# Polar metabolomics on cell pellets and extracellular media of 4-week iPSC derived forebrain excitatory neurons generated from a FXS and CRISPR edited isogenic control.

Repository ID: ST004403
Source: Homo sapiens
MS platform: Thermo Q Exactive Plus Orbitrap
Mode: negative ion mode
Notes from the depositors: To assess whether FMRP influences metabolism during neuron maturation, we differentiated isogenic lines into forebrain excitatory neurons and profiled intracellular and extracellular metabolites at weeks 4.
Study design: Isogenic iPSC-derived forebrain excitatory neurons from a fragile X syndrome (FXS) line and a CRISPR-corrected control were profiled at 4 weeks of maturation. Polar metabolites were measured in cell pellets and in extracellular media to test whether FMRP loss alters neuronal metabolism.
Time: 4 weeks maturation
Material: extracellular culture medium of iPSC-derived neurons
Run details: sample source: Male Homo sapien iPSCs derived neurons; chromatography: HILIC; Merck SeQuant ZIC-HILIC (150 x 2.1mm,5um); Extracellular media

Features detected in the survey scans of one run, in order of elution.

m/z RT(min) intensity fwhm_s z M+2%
79.029 6.32 1.7e5 9 - -
135.019 6.32 1.6e5 21 - -
149.035 6.32 1.5e5 19 - -
215.093 6.32 1.3e5 23 - -
468.130 6.32 1.1e5 11 - -
141.030 6.32 1.1e5 17 - -
215.057 6.32 1.0e5 21 - -
125.071 6.32 1.0e5 19 - -
201.089 6.32 9.4e4 23 - -
84.027 6.32 9.3e4 24 - -
187.073 6.32 8.6e4 14 - -
168.041 6.32 8.5e4 9 - -
255.133 6.34 4.2e5 10 - -
116.083 6.34 2.3e5 11 - -
262.029 6.34 1.7e5 10 - -
167.057 6.34 1.3e5 11 - -
172.070 6.34 1.1e5 24 - -
152.995 6.34 1.0e5 9 - -
213.186 6.34 9.9e4 42 - -
149.071 6.34 8.9e4 19 - -
82.040 6.37 7.9e5 24 - -
76.003 6.37 2.7e5 10 - -
156.063 6.37 2.0e5 11 - -
104.024 6.37 1.9e5 10 - -
155.045 6.37 1.1e5 30 - -
84.044 6.37 1.0e5 24 - -
174.061 6.37 9.5e4 9 - -
403.103 6.37 9.4e4 11 - -
108.032 6.37 8.6e4 13 - -
220.083 6.39 5.1e5 21 - -
94.003 6.39 4.3e5 9 - -
117.019 6.39 4.2e5 10 - -
152.046 6.39 3.6e5 23 - -
121.087 6.39 2.6e5 14 - -
132.019 6.39 2.3e5 19 - -
118.003 6.39 2.2e5 9 - -
115.029 6.39 2.0e5 17 - -
208.934 6.39 1.9e5 31 - -
177.041 6.39 1.8e5 13 - -
137.046 6.39 1.7e5 19 - -
100.003 6.39 1.5e5 11 - -
290.037 6.39 1.4e5 13 - -
170.046 6.39 1.3e5 17 - -
117.077 6.39 1.3e5 9 - -
126.019 6.39 1.1e5 17 - -
119.035 6.39 1.1e5 16 - -
136.014 6.39 9.1e4 26 - -
117.068 6.42 5.1e5 13 - -
235.121 6.42 2.6e5 83 - -
253.117 6.42 1.5e5 6 - -
134.972 6.42 1.2e5 23 - -
116.075 6.44 7.8e5 10 - -
116.030 6.44 3.5e5 13 - -
116.080 6.44 3.1e5 9 - -
326.188 6.44 9.0e4 38 - -
164.115 6.44 8.7e4 46 - -
224.094 6.44 1.5e5 5 1 -
213.089 6.46 4.7e5 23 - -
228.089 6.46 3.7e5 5 - -
225.089 6.46 3.5e5 13 - -
196.062 6.46 3.1e5 19 - -
158.046 6.46 2.8e5 23 - -
178.061 6.46 2.7e5 17 - -
211.073 6.46 2.6e5 6 - -
176.082 6.46 2.0e5 24 - -
241.084 6.46 1.9e5 6 - -
199.062 6.46 1.9e5 21 - -
226.073 6.46 1.7e5 4 - -
239.105 6.46 1.7e5 19 - -
107.037 6.46 1.7e5 6 - -
242.105 6.46 1.6e5 17 1 -
162.030 6.46 1.6e5 21 - -
229.084 6.46 1.5e5 9 - -
223.074 6.46 1.5e5 4 - -
203.057 6.46 1.4e5 21 - -
213.078 6.46 1.3e5 23 - -
182.047 6.46 1.3e5 21 - -
227.105 6.46 1.3e5 4 - -
269.116 6.46 1.3e5 5 - -
218.068 6.46 1.2e5 21 - -
207.088 6.46 1.2e5 6 - -
230.068 6.46 1.1e5 6 - -
252.100 6.46 1.1e5 21 - -
278.116 6.46 1.1e5 4 - -
264.101 6.46 1.1e5 4 - -
126.030 6.46 1.0e5 31 - -
214.109 6.46 9.7e4 6 - -
249.090 6.46 9.6e4 6 - -
259.095 6.46 9.4e4 4 - -
123.044 6.46 9.4e4 33 - -
131.060 6.46 9.0e4 11 - -
240.100 6.46 8.7e4 4 - -
248.079 6.46 8.6e4 4 - -
117.019 6.49 2.2e5 7 - -
117.045 6.49 1.5e5 27 - -
260.013 6.49 1.5e5 10 - -
185.154 6.49 1.2e5 59 - -
83.013 6.49 9.3e4 13 - -
194.939 6.49 9.0e4 14 - -
80.964 6.51 6.3e5 83 - -
174.954 6.51 1.5e5 48 - -
126.055 6.51 1.1e5 47 - -
78.966 6.51 9.7e4 7 - -
251.101 6.51 3.9e5 7 1 -
106.980 6.53 3.3e5 60 - -
288.022 6.53 2.3e5 11 - -
328.102 6.53 2.1e5 16 1 -
246.044 6.53 1.3e5 12 - -
291.094 6.53 1.1e5 10 - -
173.046 6.56 6.1e5 7 - -
116.059 6.56 5.8e5 6 - -
184.062 6.56 5.2e5 7 - -
183.067 6.56 4.4e5 9 - -
115.052 6.56 4.0e5 6 - -
134.071 6.56 3.5e5 34 - -
123.019 6.56 3.4e5 7 - -
117.019 6.56 3.1e5 6 - -
94.003 6.56 2.9e5 9 - -
146.054 6.56 2.9e5 7 - -
158.035 6.56 2.4e5 9 - -
180.075 6.56 2.4e5 17 - -
159.030 6.56 2.4e5 7 - -
147.030 6.56 2.3e5 9 - -
239.105 6.56 2.2e5 4 - -
203.057 6.56 2.0e5 6 - -
241.084 6.56 2.0e5 4 - -
199.073 6.56 1.9e5 7 - -
176.057 6.56 1.9e5 31 - -
240.089 6.56 1.9e5 4 - -
76.987 6.56 1.8e5 6 - -
162.030 6.56 1.8e5 6 - -
221.154 6.56 1.7e5 49 - -
223.074 6.56 1.6e5 4 - -
147.055 6.56 1.5e5 6 - -
188.093 6.56 1.5e5 34 - -
79.029 6.56 1.5e5 9 - -
172.051 6.56 1.4e5 9 - -
246.100 6.56 1.4e5 4 - -
73.016 6.56 1.3e5 20 - -
257.116 6.56 1.3e5 6 - -
94.040 6.56 1.3e5 9 - -
170.046 6.56 1.2e5 7 - -
121.059 6.56 1.1e5 6 - -
273.111 6.56 1.1e5 4 - -
178.073 6.56 1.0e5 6 - -
231.088 6.56 9.9e4 4 - -
232.026 6.56 8.7e4 6 - -
238.073 6.56 8.6e4 9 - -
260.115 6.56 8.4e4 4 - -
244.120 6.56 1.2e5 12 - -
128.009 6.58 4.9e5 11 - -
95.979 6.58 4.7e5 89 - -
307.123 6.58 4.5e5 14 1 -
134.046 6.58 3.5e5 171 - -
317.112 6.58 2.9e5 8 - -
114.015 6.58 2.8e5 7 - -
173.957 6.58 2.7e5 53 - -
205.073 6.58 2.5e5 7 - -
155.035 6.58 2.5e5 9 - -
169.051 6.58 2.1e5 7 - -
154.048 6.58 1.9e5 11 - -
122.071 6.58 1.8e5 31 - -
104.024 6.58 1.6e5 4 - -
236.105 6.58 1.5e5 17 - -
218.068 6.58 1.4e5 7 - -
362.086 6.58 1.4e5 16 1 -
125.071 6.58 1.3e5 7 - -
155.045 6.58 1.2e5 6 - -
97.003 6.58 1.2e5 6 - -
153.066 6.58 1.2e5 7 - -
149.054 6.58 1.1e5 6 - -
103.998 6.58 1.1e5 87 - -
141.030 6.58 1.1e5 7 - -
136.990 6.58 1.0e5 41 - -
77.968 6.58 9.4e4 18 - -
237.124 6.60 8.3e5 39 1 -
179.055 6.60 6.1e5 16 - -
168.033 6.60 5.4e5 16 - -
341.108 6.60 3.5e5 14 1 -
339.200 6.60 1.9e5 41 1 -
135.011 6.60 1.7e5 33 - -
152.001 6.60 1.6e5 26 - -
339.094 6.60 1.6e5 8 - -
210.044 6.60 1.6e5 10 - -
191.019 6.60 1.2e5 6 - -
169.097 6.63 4.3e5 41 - -
170.082 6.63 1.3e5 21 - -
136.087 6.63 1.0e5 10 - -
427.087 6.63 9.8e4 18 - -
212.075 6.63 9.1e4 7 - -
296.007 6.63 8.7e4 4 - -
96.976 6.65 3.0e5 90 - -
265.148 6.65 2.4e5 37 - -
119.072 6.65 2.3e5 11 - -
140.985 6.65 1.6e5 30 - -
208.993 6.65 1.3e5 14 - -
110.975 6.65 9.5e4 8 - -
114.051 6.68 7.2e5 9 - -
391.155 6.68 4.5e5 13 - -
163.039 6.68 3.7e5 14 - -
